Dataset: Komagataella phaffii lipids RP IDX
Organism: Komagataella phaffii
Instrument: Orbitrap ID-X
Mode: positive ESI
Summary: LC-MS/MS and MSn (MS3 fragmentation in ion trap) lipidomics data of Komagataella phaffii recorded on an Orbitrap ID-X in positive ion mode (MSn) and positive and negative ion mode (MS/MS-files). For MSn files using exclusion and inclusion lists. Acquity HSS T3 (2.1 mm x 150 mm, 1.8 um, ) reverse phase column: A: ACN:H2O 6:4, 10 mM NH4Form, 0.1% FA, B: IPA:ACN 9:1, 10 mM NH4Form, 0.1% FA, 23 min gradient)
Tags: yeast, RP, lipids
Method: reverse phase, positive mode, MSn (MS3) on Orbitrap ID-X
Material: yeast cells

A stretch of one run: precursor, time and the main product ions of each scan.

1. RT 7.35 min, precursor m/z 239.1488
89.0780[10000]  133.1010[6504]  177.1120[2170]  90.9420[1680]  179.1370[1191]  195.1350[1088]  221.0370[1078]  87.0100[901]  180.9830[630]  222.0670[514]
73.0850[490]  163.0310[490]  118.9810[455]  105.0540[439]  71.0301[424]

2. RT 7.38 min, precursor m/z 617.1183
301.0590[10000]  225.0551[8777]  357.0190[7946]  285.9480[4143]  356.1360[3968]  105.0800[3277]  226.9980[3113]  133.1050[3072]  284.0921[3064]  303.0010[2563]
431.0640[2078]  358.0930[2058]  502.7980[2040]  360.0150[2002]  480.8201[1993]  229.2500[1948]  224.0841[1585]  280.9671[1574]  181.1340[1505]  303.6971[1460]
96.9980[1402]  357.3340[1371]  344.7760[1232]  92.0480[1231]  571.4670[1129]  283.1420[1123]  253.0700[902]  395.3200[814]

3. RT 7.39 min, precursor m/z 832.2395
355.0681[10000]  266.9530[3208]  281.0771[2351]  674.5160[2050]  690.3890[1418]  815.7590[1252]  786.5641[1215]  429.0310[1165]  815.4450[1154]  667.9130[1064]
695.8531[954]  646.7491[775]  764.8290[767]  695.2890[736]  715.2911[728]  338.9940[681]  610.5980[638]  493.9760[595]  295.2460[565]  785.8240[540]
696.6901[526]  645.5600[513]  678.7800[509]  730.6120[494]  251.0470[486]  764.5270[483]  577.0960[465]  559.8020[456]  378.8971[432]  797.5290[417]

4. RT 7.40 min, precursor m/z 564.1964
354.9910[10000]  223.0171[5908]  371.1650[5586]  429.1731[3142]  224.9120[2524]  341.0500[1539]  359.0820[1532]  196.0440[1505]  408.7390[690]  547.2380[684]
298.8020[563]  358.6820[529]  297.1280[512]  458.8530[479]  359.8890[413]

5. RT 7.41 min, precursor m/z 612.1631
297.0819[10000]  355.0694[9062]  299.0612[5913]  223.0631[3767]  281.0510[1144]  373.0798[868]  371.1006[822]

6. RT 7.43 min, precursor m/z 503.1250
281.0140[10000]  149.0251[3579]  72.9870[3115]  298.9620[2844]  147.0461[2688]  327.0870[2252]  282.0790[1300]  344.9010[1110]  220.9890[1031]  341.0530[991]
264.9160[478]  327.9370[430]

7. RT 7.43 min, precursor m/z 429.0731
73.0190[10000]  341.0020[5757]  149.0470[5190]  325.0170[3325]  147.0440[3066]  358.9210[2223]  91.1050[657]  225.1200[636]  341.8231[548]  206.9761[403]

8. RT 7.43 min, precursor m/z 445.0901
73.0441[10000]  341.0480[5869]  149.0570[5391]  325.0830[3994]  147.0520[3193]  225.0860[1593]  359.1440[901]  91.0740[815]  280.9720[756]  206.9060[729]

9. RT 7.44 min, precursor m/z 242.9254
107.0661[10000]  143.8891[3691]  137.0470[3539]  151.9450[2859]  177.8150[2526]  202.0670[2358]  183.1751[2122]  179.9071[2067]  132.0451[1782]  165.0660[1655]
159.9080[1332]  197.0810[1199]

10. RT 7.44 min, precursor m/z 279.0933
223.1850[10000]  218.9870[9413]  149.0921[7400]  238.2261[4950]  250.9951[4539]  80.9130[3569]  261.2470[3155]  195.0831[2807]  201.0690[2585]  165.0330[2522]
166.9300[2191]  205.0840[1937]  220.0720[1875]  203.0990[1604]  232.9950[1352]  90.9820[1272]  56.9510[919]

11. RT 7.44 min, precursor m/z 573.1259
573.1290[10000]  322.7261[3030]  232.8930[1597]  254.8030[1334]  425.3990[1091]  548.3900[1055]  133.0130[997]  288.8750[951]  181.0800[665]  177.1780[641]
555.8480[628]  301.1480[579]  106.9090[552]  356.1470[459]  243.0590[450]  532.7310[438]  390.8240[355]

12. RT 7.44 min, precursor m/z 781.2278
357.9970[10000]  184.0481[8227]  358.8890[6846]  300.9800[5989]  357.0081[5896]  359.2330[4614]  356.1520[4524]  432.1360[4361]  447.0460[4029]  225.0750[3764]
361.9820[3160]  289.0240[2894]  360.0091[2889]  185.1000[2815]  374.1760[2752]  226.9040[2521]  374.6981[2422]  506.0580[2385]  357.3580[2198]  362.9460[2090]
342.8620[2013]  372.8741[1936]  285.9910[1740]  90.9730[1663]  507.1300[1610]  287.9810[1506]  300.0460[1481]  430.0301[1480]  492.7170[1384]  431.1880[1379]
298.7190[1310]  708.9061[1301]  372.0410[1144]  358.3880[1089]  344.0820[1044]  570.9120[1043]

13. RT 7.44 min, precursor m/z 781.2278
283.0330[10000]  506.0490[9722]  508.0150[9419]  507.1100[8032]  746.1040[5688]  356.9301[5562]  434.1740[5503]  431.0300[4622]  342.9901[4290]  374.9731[3872]
374.0810[3655]  357.9050[3623]  432.1390[3406]  644.7680[3376]  281.1450[2925]  712.7660[2842]  430.1071[2695]  447.0590[2642]  433.0851[2571]  281.9331[2554]
284.1050[2517]  448.1330[2271]  373.0830[2174]  505.2860[2085]  359.0870[2035]  286.1611[1981]  372.0061[1937]  344.0791[1913]  576.7900[1888]  450.2071[1882]
341.0260[1877]  504.0070[1849]  371.1600[1830]  344.8460[1698]  356.0911[1616]  269.8660[1589]

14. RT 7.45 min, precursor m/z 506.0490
283.0180[10000]  148.9750[6392]  281.0191[5034]  73.0411[3997]  283.9330[3464]  281.9971[2534]  151.0710[2191]  147.1090[1445]  150.0840[1234]  284.9840[1116]
302.0601[990]  222.9740[956]  75.0320[896]  301.0811[819]  73.9500[764]  329.3490[760]  345.1470[729]  328.8660[724]  330.7721[710]  299.9540[673]
148.0750[649]  326.8880[632]  329.7231[628]  399.0460[557]  298.9940[524]  267.1370[427]  167.0880[413]

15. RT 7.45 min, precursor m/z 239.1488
89.0120[10000]  133.0690[4807]  178.9521[3171]  135.1470[1444]  121.0640[1429]  163.0660[1137]  191.8930[1032]  180.9060[987]  144.8840[807]

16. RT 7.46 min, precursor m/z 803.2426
734.7900[10000]  743.3690[5293]  715.3590[3711]  666.7760[2373]  716.4781[1622]  757.6470[1570]  780.3710[1432]  756.6430[1420]  735.7900[1360]  530.8890[1354]
462.8501[1250]  617.3020[1096]  742.7530[1075]  717.2740[992]  651.1730[975]  756.9650[950]  744.2260[944]  660.8100[912]  716.1320[768]  354.9120[748]
715.8170[685]  741.6340[667]  718.8400[664]  512.8770[648]  568.6291[638]  471.0170[626]  648.7711[608]  598.5450[590]  564.5160[540]  618.2850[536]
506.3070[532]  690.6890[525]  664.8890[517]  667.2050[516]  304.9420[505]  768.3290[505]

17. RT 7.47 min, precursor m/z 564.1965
355.0620[10000]  371.3221[5957]  223.0330[5825]  370.9240[2710]  281.1070[1670]  355.7801[1183]  429.3190[1147]  547.6421[1129]  221.0440[1126]  547.3040[1025]
503.3290[912]  451.9140[876]  285.0790[851]  321.3950[787]  342.9280[783]  489.5200[746]  234.9200[739]  379.2050[662]  265.7910[641]  296.8880[577]
232.8580[453]  179.2050[428]

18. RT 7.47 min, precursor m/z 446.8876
242.9921[10000]  174.9261[2593]  360.9720[2158]  106.8560[1949]  342.8770[1481]  332.9560[1294]  73.0381[1152]  226.9461[1018]  430.9260[890]  378.8870[856]
91.0520[799]  343.2350[793]  429.1211[728]  398.3360[678]  359.7850[569]  223.0801[564]  184.9020[518]  370.9850[460]  340.9850[437]  356.0540[413]

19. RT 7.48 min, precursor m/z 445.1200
359.0450[10000]  341.0050[6045]  429.0370[4109]  428.3710[3418]  73.0250[2032]  149.0360[2023]  91.0260[1842]  429.3410[1711]  316.2140[1082]  376.9420[1017]
225.0090[970]  359.8900[778]  146.8530[762]  166.0640[660]  313.2660[607]  167.0340[560]  309.7510[558]  343.3430[540]  120.9150[533]  285.1930[490]
265.0900[447]  325.0300[446]  226.9720[434]  68.9080[424]  140.9480[422]  262.8410[419]  355.4410[418]  399.1640[403]

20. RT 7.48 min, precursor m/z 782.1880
646.8121[10000]  736.6291[6782]  714.8020[6602]  748.0440[5425]  344.9580[4683]  283.9600[4175]  507.1220[3733]  442.8620[3459]  374.9411[3367]  737.0261[3052]
373.0390[3042]  774.6331[2969]  447.9240[2773]  715.4500[2512]  753.0840[2446]  509.0500[2440]  578.7730[2341]  282.7410[2112]  716.0050[1980]  510.8520[1873]
252.0330[1713]  267.2260[1678]  647.1200[1613]  563.1960[1598]  362.8680[1544]  402.7511[1531]  654.8640[1293]  357.8020[1281]  221.8860[1274]  603.4040[1246]
596.7810[1218]  524.2150[1121]  598.3200[1103]  268.7700[1081]  645.8000[1067]  511.9180[1031]

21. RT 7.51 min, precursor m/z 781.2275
358.1570[10000]  359.1741[8697]  356.1530[7026]  184.0460[6748]  359.9641[5175]  357.0420[5056]  372.1400[4756]  360.8340[4534]  447.1711[4248]  374.2041[3912]
449.1421[3438]  357.7891[3434]  363.0220[3380]  299.1251[3372]  361.9140[3310]  432.9810[3282]  373.3000[3261]  375.1370[3241]  283.9030[2720]  373.8391[2718]
508.1660[2652]  506.1701[2361]  287.1390[2350]  283.0380[2134]  285.0200[2079]  432.3000[1951]  423.7170[1926]  225.0900[1899]  185.1420[1896]  288.2251[1868]
372.9771[1801]  304.8520[1627]  574.5520[1552]  431.0670[1466]  354.7960[1428]  301.0570[1345]

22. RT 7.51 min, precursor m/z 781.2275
506.0900[10000]  746.2090[7212]  283.0710[6665]  357.1030[6377]  281.0600[5298]  448.0941[4341]  432.0380[4092]  745.8441[3911]  507.0620[3779]  373.0150[3679]
359.0101[3643]  342.8130[3508]  434.0610[3457]  505.0640[3372]  644.8130[3259]  449.2010[3250]  281.9111[3147]  433.1670[3147]  507.9240[3057]  712.7520[3037]
508.2480[2935]  374.0970[2927]  284.1160[2737]  285.1020[2433]  286.0300[2361]  358.0340[2266]  376.1211[2083]  372.1510[2057]  345.0891[2054]  447.0510[1934]
508.7400[1898]  507.4320[1848]  524.1851[1814]  522.3230[1750]  341.9520[1746]  440.7491[1726]

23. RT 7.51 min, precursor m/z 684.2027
429.1271[10000]  359.1180[5747]  354.9650[4839]  227.2210[4290]  298.8430[2900]  225.1180[1567]  543.9001[1174]  90.9580[1113]  133.1570[882]  220.9180[842]
85.0010[841]  545.8540[829]  344.9800[826]  357.0990[718]  419.0360[704]  288.7350[697]  224.7930[690]  299.2070[681]  344.1380[679]  340.9510[649]
149.0241[572]  498.1021[559]  89.0000[509]  294.8890[501]  238.8820[496]  216.8930[461]  279.3060[458]  284.9180[426]  412.7440[421]

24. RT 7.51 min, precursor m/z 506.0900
283.0120[10000]  149.0080[6909]  280.9680[5850]  73.0260[5669]  284.0681[5542]  151.0660[5005]  282.0391[4971]  285.0160[3569]  300.9500[3401]  301.8391[3269]
299.0160[2908]  300.2750[2666]  328.8330[2527]  327.9500[2360]  329.3620[2203]  147.0011[2139]  223.0120[1895]  221.2220[1558]  148.0101[1426]  149.9950[1350]
347.8281[1278]  74.0491[1179]  75.0611[1147]  343.0060[1109]  223.9390[1092]  342.1230[961]  343.9831[943]  303.1280[848]  329.9830[761]  331.0740[623]
347.2430[592]  346.8570[474]  311.1700[472]  349.3240[435]  167.9270[421]  264.9750[413]

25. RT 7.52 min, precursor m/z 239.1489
89.0471[10000]  221.1321[5952]  133.0830[4536]  177.0360[2551]  178.8720[836]  126.0650[685]  198.1080[589]

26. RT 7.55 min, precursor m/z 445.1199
358.9750[10000]  340.9440[5137]  429.0210[3201]  359.3180[2710]  73.0221[2529]  358.2870[1418]  343.2910[1388]  271.0460[1310]  393.3490[1066]  316.1480[974]
428.1960[939]  189.1150[884]  202.9730[873]  149.0100[752]  343.8401[622]  315.8070[605]  89.0260[579]  227.1830[540]  368.9660[533]  327.1820[516]
104.9160[500]  355.2770[490]  342.9170[478]  161.0140[472]  285.2610[460]  409.1440[425]  224.9760[405]

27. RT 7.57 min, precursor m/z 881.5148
282.9571[10000]  599.4811[2224]  334.8230[1522]  621.5260[1509]  283.3480[1250]  832.2010[1179]  714.6170[770]  356.7970[686]  216.9771[679]  622.7340[658]
717.3230[628]  457.7480[622]  135.0740[604]

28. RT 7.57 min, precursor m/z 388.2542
129.0511[10000]  111.0550[5054]  132.9990[3418]  147.0520[3120]  259.1360[2771]  371.2750[1567]  143.0720[835]  273.0500[784]  177.1270[662]  133.9210[603]
351.0350[518]

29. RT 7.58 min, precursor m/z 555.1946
374.1070[10000]  358.0380[8945]  373.0900[6260]  298.9990[4868]  448.1460[4758]  357.0370[4448]  356.1470[4392]  372.0170[3948]  432.1550[3538]  223.1091[3157]
301.2731[2416]  286.9680[2366]  225.1161[2332]  223.9561[2330]  302.0640[2212]  358.8410[1884]  221.0930[1615]  342.9170[1552]  287.9740[1403]  299.8681[1390]
344.0990[1306]  355.1530[1296]  370.9900[1172]  298.0610[1149]  281.1171[1107]  284.9050[1065]  281.8490[991]  361.9550[964]  359.8800[928]  360.4401[905]
351.0020[885]  72.9980[841]  418.9490[830]  222.2350[734]  430.0911[730]  431.3530[709]

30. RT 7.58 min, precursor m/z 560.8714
288.8540[10000]  356.9831[1905]  91.0020[1454]  197.0341[1173]  113.0060[1145]  273.1060[1136]  460.4271[1051]  345.0750[1008]  375.1700[637]  544.0930[607]
143.1360[548]

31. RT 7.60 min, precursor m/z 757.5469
573.5520[10000]  574.0001[1614]  184.0200[1554]  311.3730[728]  184.9790[702]  573.2471[553]  135.1171[415]

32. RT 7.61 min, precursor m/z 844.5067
776.6610[10000]  593.4741[4304]  717.5370[3247]  147.0040[1954]  571.4661[1719]  594.0200[817]  777.3300[410]

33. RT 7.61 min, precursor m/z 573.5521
81.0450[10000]  95.1031[7803]  109.0330[5410]  135.1610[4526]  121.1351[4065]  92.9830[2830]  163.1331[2384]  83.0980[2201]  79.0420[2174]  147.1120[1301]
149.1330[1038]  105.0760[1030]  106.9891[1013]  85.0260[992]  137.1060[881]  111.0780[833]  124.0770[625]  91.0821[484]  93.9730[469]  112.0600[402]

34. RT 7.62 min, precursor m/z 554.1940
373.0660[10000]  223.0900[9053]  371.1310[7534]  355.2870[5581]  355.9070[4783]  357.2090[4688]  354.9250[4009]  356.8651[3604]  431.1291[3594]  373.3950[3516]
286.9980[3259]  299.0140[2751]  283.0740[2634]  372.0800[2410]  225.0471[2338]  446.9480[1886]  298.7070[1885]  281.0550[1689]  361.0060[1465]  429.0730[1346]
297.0581[1292]  223.8700[1260]  293.2910[1052]  286.0610[936]  357.7771[820]  356.2390[715]  447.9561[681]  367.0350[676]  327.4020[668]  341.3380[646]
185.1500[567]  271.2961[556]  221.1180[555]  299.9670[555]  239.9850[511]  374.9480[492]

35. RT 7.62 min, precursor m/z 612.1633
297.0824[10000]  355.0699[8501]  299.0617[6377]  371.1010[3818]  223.0637[2922]  373.0809[1506]  281.0516[1024]  612.1635[609]  147.1075[453]

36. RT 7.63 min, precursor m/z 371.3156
129.1391[10000]  111.0540[5610]  146.9620[5039]  371.3140[2942]  101.0360[1995]  354.9630[1624]  71.0970[1569]  259.2340[938]  73.0000[742]  268.2860[688]
303.1721[515]  284.9850[480]  131.1460[427]

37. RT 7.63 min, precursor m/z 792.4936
733.4811[10000]  184.0160[4228]  733.8240[1095]  609.4000[980]  746.4110[929]  747.2510[511]  91.0650[450]

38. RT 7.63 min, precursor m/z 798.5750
184.1160[10000]  754.5101[5942]  754.9161[1172]  798.5810[656]  753.8500[476]

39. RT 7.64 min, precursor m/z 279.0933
223.1530[10000]  149.0270[7586]  251.0520[6040]  201.1441[4526]  219.1580[4353]  198.0021[3695]  233.1640[3572]  87.0360[2765]  80.8981[1288]  165.0120[1155]
167.0360[1113]  90.9920[1050]  251.8030[1045]  193.8730[1018]  261.0840[812]  110.9010[803]  178.9081[777]  171.1021[544]

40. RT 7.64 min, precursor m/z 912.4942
776.5970[10000]  593.4650[3872]  717.6191[3027]  777.5471[1482]  593.8160[822]  571.6190[725]  146.9291[698]  844.8520[400]
